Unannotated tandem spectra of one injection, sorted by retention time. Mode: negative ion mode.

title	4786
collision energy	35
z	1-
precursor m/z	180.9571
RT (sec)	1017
# mz	rel. int.
74.9925	100
140.9644	47
158.9749	16

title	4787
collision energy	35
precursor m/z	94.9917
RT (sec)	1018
# mz	rel. int.
76.9687	100
94.9917	20

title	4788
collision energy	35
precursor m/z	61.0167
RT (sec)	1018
# mz	rel. int.
60.9918	100

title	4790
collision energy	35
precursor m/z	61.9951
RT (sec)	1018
# mz	rel. int.
60.9919	1
61.9871	100
61.9951	37

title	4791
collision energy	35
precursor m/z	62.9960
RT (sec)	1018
# mz	rel. int.
60.9919	1
62.9961	100

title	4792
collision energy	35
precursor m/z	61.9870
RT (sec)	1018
# mz	rel. int.
61.9871	100
61.9951	34

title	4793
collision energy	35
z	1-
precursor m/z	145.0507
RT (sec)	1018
# mz	rel. int.
54.9440	5
64.0181	5
77.0131	9
100.9247	14
101.0594	5
104.8996	4
118.0398	100
145.0509	49

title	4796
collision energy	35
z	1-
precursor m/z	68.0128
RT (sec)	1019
# mz	rel. int.
50.0024	36
65.9972	4
68.0129	100

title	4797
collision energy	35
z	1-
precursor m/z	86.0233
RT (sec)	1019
# mz	rel. int.
58.6733	7
63.8212	7
66.6072	7
72.3736	8
75.6199	9
84.4408	8
86.0234	100

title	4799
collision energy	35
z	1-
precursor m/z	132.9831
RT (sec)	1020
# mz	rel. int.
65.0133	2
74.9925	9
91.0289	2
92.0322	1
93.0000	4
106.0399	2
132.9832	100

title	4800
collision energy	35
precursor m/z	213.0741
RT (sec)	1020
# mz	rel. int.
63.9612	10
64.9690	21
92.0493	3
93.0526	3
136.0427	3
141.0005	3
142.0040	5
147.0998	7
149.1154	12
213.0778	100

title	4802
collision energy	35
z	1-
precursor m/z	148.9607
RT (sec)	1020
# mz	rel. int.
74.9925	57
148.9609	100

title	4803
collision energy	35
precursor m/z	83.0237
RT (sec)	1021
# mz	rel. int.
65.0132	1
83.0238	100

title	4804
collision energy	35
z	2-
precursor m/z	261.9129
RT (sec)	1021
# mz	rel. int.
74.9926	28
219.0819	30
231.9493	21
235.9331	21
244.9386	21
248.9243	19
257.9285	100
258.4294	45
261.9132	56
270.9190	51

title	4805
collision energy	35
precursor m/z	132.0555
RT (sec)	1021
# mz	rel. int.
50.0024	4
64.0180	5
65.0132	15
67.0289	67
74.9925	19
81.0445	16
91.0289	100
105.0447	32
132.0556	92

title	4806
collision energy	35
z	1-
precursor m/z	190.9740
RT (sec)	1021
# mz	rel. int.
74.9924	1
76.9901	1
90.9701	3
132.9832	2
134.9808	1
150.9583	2
164.9385	8
190.9740	100

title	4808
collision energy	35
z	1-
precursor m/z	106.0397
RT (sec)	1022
# mz	rel. int.
64.0180	11
65.0132	15
79.0289	1
106.0398	100

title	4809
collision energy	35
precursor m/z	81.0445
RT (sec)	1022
# mz	rel. int.
60.9097	1
64.0179	4
65.0133	16
81.0445	100

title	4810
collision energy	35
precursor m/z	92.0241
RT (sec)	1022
# mz	rel. int.
50.0023	7
65.0132	100
92.0240	67

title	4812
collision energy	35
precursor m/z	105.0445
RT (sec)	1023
# mz	rel. int.
58.0685	1
64.0180	25
65.0133	4
78.0335	2
82.9147	1
105.0446	100

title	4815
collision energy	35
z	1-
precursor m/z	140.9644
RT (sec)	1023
# mz	rel. int.
63.9611	6
74.9925	100

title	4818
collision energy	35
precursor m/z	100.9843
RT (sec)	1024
# mz	rel. int.
56.9945	40
58.0287	50
60.9919	21
74.9926	100

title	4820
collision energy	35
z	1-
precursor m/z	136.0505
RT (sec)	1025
# mz	rel. int.
64.0940	21
67.0289	41
78.9576	23
94.0397	43
95.0237	20
96.0315	65
106.0398	31
109.0394	39
118.0398	29
136.0506	100

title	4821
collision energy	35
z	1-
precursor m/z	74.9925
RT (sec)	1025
# mz	rel. int.
74.9925	100

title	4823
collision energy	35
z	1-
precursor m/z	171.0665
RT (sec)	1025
# mz	rel. int.
65.0132	48
89.0132	23
105.0445	26
106.0397	9
127.0752	8
129.0446	11
130.0399	20
144.0556	42
148.9607	7
171.0666	100

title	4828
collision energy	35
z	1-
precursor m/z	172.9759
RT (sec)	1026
# mz	rel. int.
65.0132	5
74.9925	49
90.9700	16
132.0556	7
132.9831	100
146.0349	6
154.9465	8
154.9586	11
172.9758	86

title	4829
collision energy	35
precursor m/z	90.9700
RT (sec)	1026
# mz	rel. int.
50.0024	5
55.0101	1
59.9660	1
61.8961	1
64.0180	1
74.9894	8
90.9700	100

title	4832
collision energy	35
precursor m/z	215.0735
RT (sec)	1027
# mz	rel. int.
65.9570	11
66.9648	23
93.0527	4
143.9998	5
147.0998	10
148.9609	24
149.1156	13
174.9404	6
192.9511	4
215.0735	100

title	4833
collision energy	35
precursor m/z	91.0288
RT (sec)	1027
# mz	rel. int.
50.0024	21
59.9661	5
64.0180	8
64.0390	4
74.9896	67
91.0289	100

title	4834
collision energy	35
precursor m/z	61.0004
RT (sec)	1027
# mz	rel. int.
60.9919	100

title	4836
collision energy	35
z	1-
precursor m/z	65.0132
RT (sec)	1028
# mz	rel. int.
64.0054	2
64.9690	1
65.0132	100

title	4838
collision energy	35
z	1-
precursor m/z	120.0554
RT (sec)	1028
# mz	rel. int.
61.9871	2
65.0132	3
65.9972	2
79.0288	4
80.9031	1
93.0079	1
94.9917	6
105.0318	2
120.0555	100

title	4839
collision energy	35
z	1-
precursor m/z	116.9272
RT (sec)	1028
# mz	rel. int.
59.0126	1
73.0282	5
76.9899	1
90.0084	4
90.9699	1
99.9245	20
116.9273	100

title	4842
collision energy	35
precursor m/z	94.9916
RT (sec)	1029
# mz	rel. int.
76.9688	100
94.9917	23

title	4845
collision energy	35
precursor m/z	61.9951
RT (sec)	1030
# mz	rel. int.
60.9919	1
61.9871	100
61.9952	37

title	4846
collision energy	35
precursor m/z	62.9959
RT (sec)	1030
# mz	rel. int.
60.9918	1
62.9961	100

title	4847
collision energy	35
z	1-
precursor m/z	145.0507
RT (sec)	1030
# mz	rel. int.
64.0181	6
65.0131	7
77.0131	10
100.9246	9
118.0398	100
145.0509	45

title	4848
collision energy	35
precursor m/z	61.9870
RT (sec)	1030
# mz	rel. int.
61.9871	100
61.9951	37

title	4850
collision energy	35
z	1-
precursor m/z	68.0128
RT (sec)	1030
# mz	rel. int.
50.0024	35
65.9972	3
68.0129	100

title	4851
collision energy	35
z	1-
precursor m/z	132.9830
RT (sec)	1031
# mz	rel. int.
65.0132	2
74.9925	8
82.0397	1
91.0288	2
92.0322	1
93.0000	4
106.0397	1
132.9832	100

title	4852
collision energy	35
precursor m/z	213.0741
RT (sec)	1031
# mz	rel. int.
63.9611	10
64.9690	20
92.0492	3
93.0526	3
136.0426	3
141.0004	3
142.0040	4
147.0997	7
149.1154	12
213.0777	100

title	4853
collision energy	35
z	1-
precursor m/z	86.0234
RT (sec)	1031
# mz	rel. int.
57.7548	9
68.1673	9
69.1049	9
69.5166	9
72.4542	11
72.4570	8
75.7404	12
75.7637	10
86.0234	100

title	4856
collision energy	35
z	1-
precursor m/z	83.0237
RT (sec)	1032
# mz	rel. int.
65.0133	2
68.0003	1
83.0238	100

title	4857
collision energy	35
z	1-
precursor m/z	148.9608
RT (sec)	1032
# mz	rel. int.
74.9925	58
148.9608	100

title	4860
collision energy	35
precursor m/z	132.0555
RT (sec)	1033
# mz	rel. int.
50.0023	4
64.0179	6
65.0132	13
67.0289	74
74.9925	15
81.0445	17
91.0289	100
93.0000	5
105.0445	38
132.0555	88

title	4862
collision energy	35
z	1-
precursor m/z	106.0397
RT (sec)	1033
# mz	rel. int.
64.0180	11
65.0132	16
70.0237	1
70.0575	1
94.1323	1
102.1087	1
106.0398	100

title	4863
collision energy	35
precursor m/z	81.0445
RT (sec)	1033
# mz	rel. int.
63.9140	1
63.9358	1
64.0180	5
65.0133	17
78.9574	1
81.0445	100

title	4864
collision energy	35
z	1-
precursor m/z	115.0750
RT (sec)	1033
# mz	rel. int.
59.0126	5
71.0126	7
71.0490	8
73.0373	4
73.0393	20
74.9925	41
78.9433	6
80.0576	5
97.9300	8
115.0752	100

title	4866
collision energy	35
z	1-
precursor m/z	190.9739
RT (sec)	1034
# mz	rel. int.
74.9925	1
90.9701	3
108.0555	1
132.9832	2
134.9807	1
150.9585	3
164.9385	9
190.9741	100

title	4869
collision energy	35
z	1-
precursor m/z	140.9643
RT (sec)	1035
# mz	rel. int.
63.9611	5
74.9925	100

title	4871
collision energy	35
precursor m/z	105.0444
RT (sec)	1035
# mz	rel. int.
64.0180	26
65.0133	5
76.9897	2
77.0479	1
78.0336	2
105.0445	100

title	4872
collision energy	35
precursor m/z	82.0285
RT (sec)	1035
# mz	rel. int.
61.0819	2
64.0180	6
65.9972	10
66.0085	6
66.0165	2
67.0356	2
72.0733	2
82.0285	100

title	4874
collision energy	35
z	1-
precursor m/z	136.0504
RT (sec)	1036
# mz	rel. int.
67.0289	25
78.9577	24
81.0445	16
94.0397	19
95.0238	20
96.0316	38
106.0399	34
109.0395	35
118.0398	41
136.0505	100

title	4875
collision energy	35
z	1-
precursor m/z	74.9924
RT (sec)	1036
# mz	rel. int.
74.9925	100

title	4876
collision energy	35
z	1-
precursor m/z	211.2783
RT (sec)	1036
# mz	rel. int.
63.9612	53
64.9690	100
92.0493	29
136.0426	22
141.0004	37
146.0964	36
148.1120	58
156.0114	18

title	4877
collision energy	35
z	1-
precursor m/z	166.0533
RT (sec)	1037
# mz	rel. int.
74.9926	2
79.9561	49
80.9639	4
81.0445	2
82.0399	2
97.0394	2
124.0507	4
166.0535	100

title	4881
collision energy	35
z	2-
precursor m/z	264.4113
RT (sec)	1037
# mz	rel. int.
216.4375	54
224.9424	53
225.4430	90
225.9416	69
237.9326	57
238.4328	100
238.9316	72
251.4225	69
290.9221	99
308.9322	54

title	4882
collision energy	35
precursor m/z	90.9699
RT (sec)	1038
# mz	rel. int.
50.0024	4
74.9895	9
90.9701	100

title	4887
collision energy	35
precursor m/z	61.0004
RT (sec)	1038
# mz	rel. int.
60.9918	100

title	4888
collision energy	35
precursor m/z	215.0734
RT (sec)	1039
# mz	rel. int.
65.9570	12
66.9648	21
143.9997	5
144.0081	5
147.0998	8
148.9609	25
149.1154	14
174.9403	6
192.9510	5
215.0735	100

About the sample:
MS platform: Q Exactive
Study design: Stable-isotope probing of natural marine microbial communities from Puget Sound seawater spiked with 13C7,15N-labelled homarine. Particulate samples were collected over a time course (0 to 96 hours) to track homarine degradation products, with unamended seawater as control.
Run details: method: HILIC negative mode DDA; run type: blank
Project: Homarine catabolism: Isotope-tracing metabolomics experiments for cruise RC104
